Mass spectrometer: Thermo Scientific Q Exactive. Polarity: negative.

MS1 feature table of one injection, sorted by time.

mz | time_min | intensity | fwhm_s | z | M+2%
468.120 | 2.37 | 5.9e5 | 5 | 2 | -
399.220 | 2.37 | 4.8e5 | 4 | - | -
284.424 | 2.37 | 3.7e5 | 2 | - | -
321.171 | 2.37 | 3.5e5 | 3 | - | -
199.097 | 2.37 | 3.4e5 | 4 | - | -
615.534 | 2.37 | 3.0e5 | 2 | - | -
474.285 | 2.37 | 2.8e5 | 6 | - | -
138.056 | 2.37 | 2.7e5 | 4 | - | -
344.243 | 2.37 | 2.4e5 | 3 | - | -
287.202 | 2.37 | 2.4e5 | 3 | - | -
110.938 | 2.37 | 2.1e5 | 3 | - | -
73.249 | 2.37 | 1.9e5 | 2 | - | -
403.288 | 2.37 | 1.9e5 | 4 | - | -
801.491 | 2.37 | 1.8e5 | 2 | - | -
112.980 | 2.37 | 1.2e5 | 5 | - | -
289.217 | 2.38 | 3.7e5 | 5 | - | -
590.523 | 2.38 | 2.6e5 | 2 | - | -
603.441 | 2.38 | 2.6e5 | 3 | - | -
342.176 | 2.38 | 1.4e5 | 4 | - | -
529.283 | 2.38 | 2.6e5 | 2 | - | -
316.116 | 2.38 | 1.9e5 | 3 | - | -
480.278 | 2.39 | 8.4e5 | 5 | 1 | -
612.507 | 2.39 | 5.9e5 | 4 | - | -
341.269 | 2.39 | 5.2e5 | 5 | - | -
284.111 | 2.39 | 5.0e5 | 6 | - | -
576.229 | 2.39 | 4.7e5 | 5 | - | -
591.535 | 2.39 | 3.7e5 | 2 | - | -
404.150 | 2.39 | 3.7e5 | 5 | - | -
299.259 | 2.39 | 2.4e5 | 4 | - | -
111.979 | 2.39 | 2.3e5 | 2 | - | -
261.631 | 2.39 | 2.0e5 | 2 | - | -
335.152 | 2.39 | 5.1e5 | 7 | 2 | -
293.248 | 2.39 | 4.3e5 | 6 | - | -
317.249 | 2.39 | 3.8e5 | 6 | - | -
303.606 | 2.39 | 3.0e5 | 5 | - | -
255.635 | 2.39 | 2.9e5 | 4 | - | -
80.965 | 2.39 | 2.7e5 | 9 | - | -
280.387 | 2.39 | 2.5e5 | 5 | - | -
581.457 | 2.40 | 4.8e5 | 4 | - | -
79.957 | 2.40 | 2.9e5 | 2 | - | -
